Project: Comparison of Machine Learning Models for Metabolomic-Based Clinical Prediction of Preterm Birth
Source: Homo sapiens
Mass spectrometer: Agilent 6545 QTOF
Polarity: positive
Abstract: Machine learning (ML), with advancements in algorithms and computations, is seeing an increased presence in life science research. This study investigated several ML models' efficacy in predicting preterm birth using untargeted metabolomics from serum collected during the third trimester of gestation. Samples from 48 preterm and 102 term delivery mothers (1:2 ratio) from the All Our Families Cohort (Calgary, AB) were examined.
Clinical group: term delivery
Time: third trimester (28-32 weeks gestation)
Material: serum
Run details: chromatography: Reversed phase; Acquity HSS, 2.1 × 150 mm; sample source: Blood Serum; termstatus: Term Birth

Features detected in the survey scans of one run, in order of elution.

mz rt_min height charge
277.118 7.22 8.6e2 -
648.333 7.22 8.3e2 1
477.285 7.23 3.5e3 2
353.192 7.23 1.8e3 -
543.323 7.23 1.5e3 2
181.085 7.23 2.8e3 1
330.262 7.23 1.1e3 -
223.096 7.24 2.9e3 1
313.160 7.24 1.2e3 -
521.811 7.24 1.1e3 2
488.302 7.24 9.2e2 1
496.819 7.24 9.0e2 2
466.312 7.24 8.2e2 -
391.208 7.24 2.3e3 1
521.317 7.24 2.0e3 -
565.337 7.24 1.1e3 1
291.155 7.25 9.2e2 -
518.832 7.25 8.0e2 2
309.166 7.25 5.8e3 1
339.176 7.25 5.7e3 1
375.220 7.26 1.6e3 2
531.282 7.26 1.5e3 1
490.220 7.26 1.1e3 -
681.400 7.26 8.0e2 -
241.140 7.26 4.5e3 1
320.100 7.26 3.6e3 1
188.000 7.26 1.8e3 -
150.071 7.26 1.6e3 -
521.262 7.26 1.6e3 1
230.143 7.26 1.0e3 -
233.114 7.26 9.9e2 -
131.001 7.27 5.5e3 -
127.112 7.27 4.7e3 1
172.028 7.27 2.9e3 -
313.096 7.27 2.0e3 1
57.069 7.27 1.9e3 -
170.083 7.27 1.4e3 -
109.101 7.27 1.2e3 -
217.120 7.27 1.2e3 -
327.140 7.27 9.1e2 -
371.098 7.27 8.6e2 -
265.140 7.27 1.4e3 -
175.080 7.27 8.6e2 -
208.169 7.29 3.3e3 1
587.349 7.29 8.1e2 -
418.234 7.30 1.1e3 -
433.275 7.31 5.6e3 -
428.320 7.31 8.6e2 -
247.130 7.32 5.0e3 1
265.176 7.32 2.5e3 1
440.247 7.32 1.3e3 -
484.273 7.32 9.4e2 2
384.294 7.32 8.0e2 -
91.504 7.33 1.2e3 -
462.260 7.34 1.1e3 2
434.278 7.34 9.4e2 -
128.951 7.34 1.7e3 -
213.146 7.35 4.3e3 1
186.956 7.35 1.1e3 -
193.120 7.35 1.1e3 -
167.142 7.35 1.0e3 -
185.153 7.35 9.4e2 -
477.301 7.36 3.1e3 -
281.114 7.36 1.1e3 -
159.554 7.36 8.3e2 -
163.075 7.36 2.6e3 1
239.127 7.36 2.3e3 -
296.255 7.36 1.1e3 -
69.994 7.37 2.0e3 -
249.109 7.37 1.3e3 -
243.054 7.37 1.1e3 -
337.198 7.37 1.0e3 -
307.113 7.37 9.3e2 -
390.249 7.37 4.8e3 1
391.208 7.37 3.8e3 1
90.507 7.37 3.0e3 -
355.210 7.37 2.6e3 1
216.098 7.37 1.5e3 1
206.088 7.37 1.4e3 -
101.950 7.37 1.3e3 -
210.079 7.37 1.2e3 -
565.352 7.37 1.1e3 1
199.180 7.37 1.0e3 -
355.143 7.37 1.0e3 -
311.182 7.38 4.4e3 1
337.161 7.38 4.2e3 -
271.049 7.38 1.6e3 -
169.053 7.38 1.3e3 -
342.263 7.38 1.1e3 -
157.083 7.39 1.0e3 -
205.142 7.40 9.0e2 -
158.153 7.40 7.8e2 -
230.247 7.40 2.0e3 1
239.103 7.40 1.2e3 -
332.182 7.41 5.6e3 1
172.028 7.41 3.8e3 -
288.289 7.41 1.4e3 -
563.244 7.41 1.3e3 1
278.172 7.41 9.2e2 -
315.163 7.41 8.8e2 -
309.128 7.42 3.9e3 1
367.172 7.42 2.6e3 -
318.166 7.42 8.0e2 -
339.219 7.43 5.0e3 2
371.097 7.43 4.8e3 1
188.000 7.43 3.9e3 1
230.143 7.43 3.4e3 2
325.092 7.43 2.0e3 -
243.941 7.43 1.4e3 -
226.950 7.43 1.1e3 -
397.182 7.43 1.0e3 -
376.183 7.43 1.0e3 -
191.995 7.43 9.9e2 -
231.142 7.43 7.9e2 -
247.119 7.44 5.3e3 2
459.291 7.44 4.9e3 1
481.273 7.44 3.9e3 1
263.123 7.44 3.3e3 1
107.966 7.44 2.5e3 -
248.117 7.44 2.3e3 2
355.194 7.44 2.2e3 2
475.256 7.44 1.9e3 1
109.101 7.44 1.8e3 -
365.124 7.44 1.8e3 1
453.207 7.44 1.7e3 1
512.202 7.44 1.7e3 -
366.181 7.44 1.5e3 2
482.739 7.44 1.2e3 2
357.192 7.44 1.1e3 2
223.049 7.44 1.1e3 -
511.233 7.44 9.4e2 -
488.225 7.44 8.9e2 -
589.248 7.44 7.9e2 -
461.268 7.44 5.6e3 -
349.204 7.44 4.3e3 2
240.129 7.44 3.3e3 2
183.069 7.44 2.4e3 -
257.106 7.44 2.0e3 -
319.082 7.44 1.8e3 -
373.663 7.44 1.3e3 2
405.077 7.44 1.1e3 -
456.283 7.44 1.1e3 2
401.219 7.44 7.8e2 -
388.088 7.45 2.2e3 -
356.194 7.45 1.6e3 2
321.083 7.45 9.3e2 -
304.114 7.45 4.1e3 -
290.268 7.45 2.3e3 1
259.136 7.45 9.0e2 -
276.156 7.46 4.2e3 1
57.069 7.46 3.1e3 -
369.188 7.46 1.5e3 -
112.990 7.46 9.5e2 -
364.117 7.46 1.3e3 -
425.212 7.46 8.7e2 -
469.239 7.46 7.7e2 -
245.114 7.47 4.7e3 -
129.057 7.47 1.2e3 -
150.071 7.47 4.1e3 -
318.075 7.47 1.9e3 -
369.223 7.47 1.5e3 -
175.080 7.47 1.4e3 -
409.182 7.47 1.3e3 -
349.157 7.48 2.2e3 1
170.083 7.48 2.2e3 -
289.140 7.48 1.9e3 -
392.728 7.48 1.6e3 2
387.233 7.48 1.5e3 -
313.096 7.48 1.3e3 -
343.207 7.48 1.4e3 -
292.189 7.48 1.1e3 -
325.163 7.48 9.7e2 -
283.652 7.48 8.8e2 -
310.200 7.49 1.8e3 1
313.197 7.49 1.4e3 -
319.150 7.49 1.1e3 -
431.260 7.49 9.7e2 -
211.169 7.49 8.9e2 -
155.106 7.49 8.1e2 -
251.124 7.50 3.4e3 1
293.135 7.50 1.5e3 -
281.135 7.50 8.8e2 -
303.155 7.50 2.0e3 -
235.130 7.50 1.2e3 -
233.151 7.50 9.4e2 -
421.181 7.51 2.1e3 1
315.177 7.51 1.7e3 -
249.145 7.51 1.5e3 -
365.155 7.51 1.3e3 -
259.132 7.51 1.1e3 -
311.145 7.51 1.0e3 -
353.155 7.51 9.8e2 -
263.161 7.51 3.9e3 1
359.202 7.51 2.1e3 1
247.128 7.51 1.2e3 -
261.169 7.52 2.1e3 1
293.171 7.52 1.6e3 1
243.158 7.52 3.8e3 1
261.145 7.52 1.0e3 -
229.142 7.52 9.5e2 -
295.187 7.53 9.3e2 -
163.112 7.53 8.9e2 -
475.285 7.53 8.5e2 -
211.130 7.53 2.2e3 -
233.105 7.54 2.3e3 1
403.229 7.54 1.8e3 1
485.294 7.54 7.9e2 -
272.258 7.55 9.4e2 -
547.853 7.55 8.4e2 -
337.161 7.56 5.9e3 1
418.252 7.56 4.7e3 2
506.305 7.56 3.7e3 2
374.226 7.56 2.1e3 -
594.357 7.56 1.4e3 2
503.827 7.56 1.2e3 2
396.239 7.56 4.1e3 2
184.169 7.56 3.1e3 1
440.767 7.56 2.2e3 2
528.819 7.56 1.7e3 2
481.814 7.56 1.5e3 2
367.210 7.56 1.2e3 -
459.800 7.57 1.4e3 -
309.144 7.57 1.3e3 -
813.516 7.57 9.6e2 -
451.287 7.57 9.1e2 2
473.301 7.57 8.0e2 -
462.279 7.57 4.8e3 2
484.292 7.57 4.4e3 -
550.331 7.57 2.3e3 2
725.463 7.57 2.0e3 1
393.187 7.57 1.8e3 1
572.344 7.57 1.7e3 1
528.318 7.58 3.0e3 1
525.839 7.58 1.1e3 2
440.265 7.58 5.1e3 1
132.003 7.58 2.5e3 -
447.255 7.58 1.4e3 1
681.437 7.59 2.7e3 1
637.411 7.59 1.8e3 1
769.489 7.59 1.6e3 -
437.788 7.59 1.3e3 -
259.093 7.59 1.2e3 -
572.845 7.59 1.1e3 -
593.385 7.59 1.1e3 -
484.793 7.60 2.0e3 -
616.370 7.60 1.0e3 -
374.728 7.60 8.2e2 2
451.228 7.60 7.9e2 -
158.153 7.60 4.0e3 1
148.562 7.60 1.6e3 -
415.775 7.60 1.1e3 -
429.274 7.60 8.1e2 -
239.125 7.61 3.5e3 1
261.107 7.61 2.1e3 1
139.111 7.61 9.0e2 -
423.197 7.61 2.3e3 -
199.132 7.61 1.4e3 -
397.182 7.62 8.8e2 -
549.358 7.62 7.9e2 -
289.176 7.63 1.9e3 1
288.289 7.63 2.0e3 1
304.283 7.63 9.2e2 -
367.171 7.64 1.9e3 1
409.218 7.65 4.2e3 1
335.182 7.66 3.9e3 1
244.263 7.66 2.1e3 1
172.169 7.66 1.1e3 -
213.095 7.66 7.7e2 -
286.143 7.67 2.3e3 1
491.281 7.67 1.2e3 2
249.109 7.67 1.8e3 -
425.242 7.67 1.2e3 -
349.161 7.67 8.4e2 -
535.307 7.67 8.1e2 2
277.140 7.68 1.7e3 -
469.268 7.68 1.1e3 -
68.993 7.69 2.0e3 -
186.091 7.69 9.1e2 -
307.150 7.69 8.6e2 -
315.215 7.69 4.4e3 1
295.187 7.70 8.7e2 -
289.140 7.71 1.8e3 -
203.104 7.71 1.7e3 -
353.156 7.71 1.1e3 -
206.118 7.71 9.9e2 -
122.964 7.71 9.4e2 -
343.294 7.71 1.2e3 -
181.122 7.71 1.1e3 -
513.294 7.72 8.5e2 -
285.257 7.72 4.8e3 1
279.156 7.72 2.0e3 1
519.291 7.72 1.2e3 1
253.140 7.72 1.1e3 -
288.645 7.72 9.3e2 -
268.188 7.73 3.6e3 1
231.062 7.73 1.5e3 -
297.130 7.73 1.1e3 -
395.202 7.73 9.9e2 -
411.197 7.73 7.9e2 -
304.283 7.73 3.9e3 1
397.181 7.73 2.2e3 1
383.167 7.73 8.5e2 -
453.208 7.74 9.3e2 -
281.171 7.74 1.4e3 -
271.189 7.75 5.8e3 1
259.093 7.75 3.2e3 -
184.590 7.75 1.9e3 -
333.164 7.75 1.5e3 1
164.077 7.75 1.2e3 -
289.200 7.76 5.5e3 1
208.133 7.76 3.6e3 1
302.268 7.76 1.1e3 -
329.195 7.76 9.9e2 -
180.101 7.76 9.0e2 -
441.208 7.78 2.7e3 1
363.212 7.79 1.6e3 1
316.187 7.79 9.1e2 -
255.166 7.80 1.0e3 -
485.234 7.81 1.2e3 1
244.263 7.82 2.8e3 1
237.145 7.82 2.0e3 -
165.091 7.82 8.0e2 -
89.507 7.82 2.5e3 -
263.161 7.82 2.4e3 -
172.169 7.82 1.0e3 -
214.252 7.83 9.0e2 -
208.064 7.83 8.5e2 -
313.161 7.83 1.5e3 -
147.030 7.83 1.2e3 -
405.187 7.84 4.4e3 1
369.225 7.84 1.0e3 -
391.207 7.84 1.1e3 -
180.136 7.85 3.0e3 -
304.283 7.85 2.6e3 1
253.176 7.85 1.7e3 -
228.268 7.86 5.7e3 1
250.114 7.86 2.1e3 -
286.273 7.86 1.4e3 -
461.272 7.86 1.3e3 -
443.262 7.86 1.1e3 -
251.124 7.87 1.5e3 -
393.187 7.87 9.3e2 -
389.228 7.87 7.9e2 -
200.164 7.87 1.3e3 -
601.866 7.87 1.0e3 2
667.418 7.87 9.2e2 -
178.159 7.87 8.8e2 -
623.879 7.87 8.3e2 -
411.197 7.88 4.5e3 1
293.135 7.88 1.2e3 -
377.192 7.88 1.2e3 -
214.085 7.88 9.5e2 -
645.390 7.88 8.0e2 2
579.363 7.89 3.1e3 -
623.390 7.89 1.7e3 1
404.268 7.89 1.5e3 -
337.161 7.89 1.1e3 -
486.361 7.89 1.1e3 -
530.387 7.89 8.1e2 -
492.317 7.89 1.2e3 -
557.338 7.90 2.6e3 1
601.364 7.90 1.7e3 -
579.853 7.90 1.3e3 -
510.834 7.90 1.1e3 -
262.177 7.90 9.0e2 -
398.310 7.90 8.2e2 -
535.338 7.90 4.8e3 1
535.827 7.90 1.7e3 -
101.950 7.90 1.5e3 -
442.335 7.90 1.2e3 -
554.860 7.90 1.1e3 2
359.239 7.91 4.5e3 1
322.200 7.91 2.6e3 1
480.307 7.92 8.9e2 2
344.182 7.92 8.6e2 -
513.312 7.92 3.6e3 2
557.840 7.92 1.6e3 -
532.848 7.92 1.2e3 2
295.150 7.93 2.6e3 1
488.822 7.93 1.3e3 -
576.873 7.93 8.0e2 -
302.268 7.94 2.2e3 1
309.166 7.94 1.8e3 1
315.213 7.94 2.5e3 -
150.016 7.95 4.2e3 -
178.013 7.95 3.0e3 2
491.801 7.95 1.9e3 -
633.253 7.95 1.3e3 1
162.038 7.95 1.2e3 -
171.026 7.95 9.9e2 -
175.024 7.95 9.4e2 -
302.999 7.95 3.2e3 1
180.963 7.95 3.1e3 -
179.014 7.95 2.8e3 2
150.513 7.95 1.6e3 -
158.519 7.95 1.5e3 -
236.073 7.95 1.4e3 -
459.067 7.95 1.3e3 1
319.989 7.95 7.8e2 -
219.047 7.96 5.0e3 1
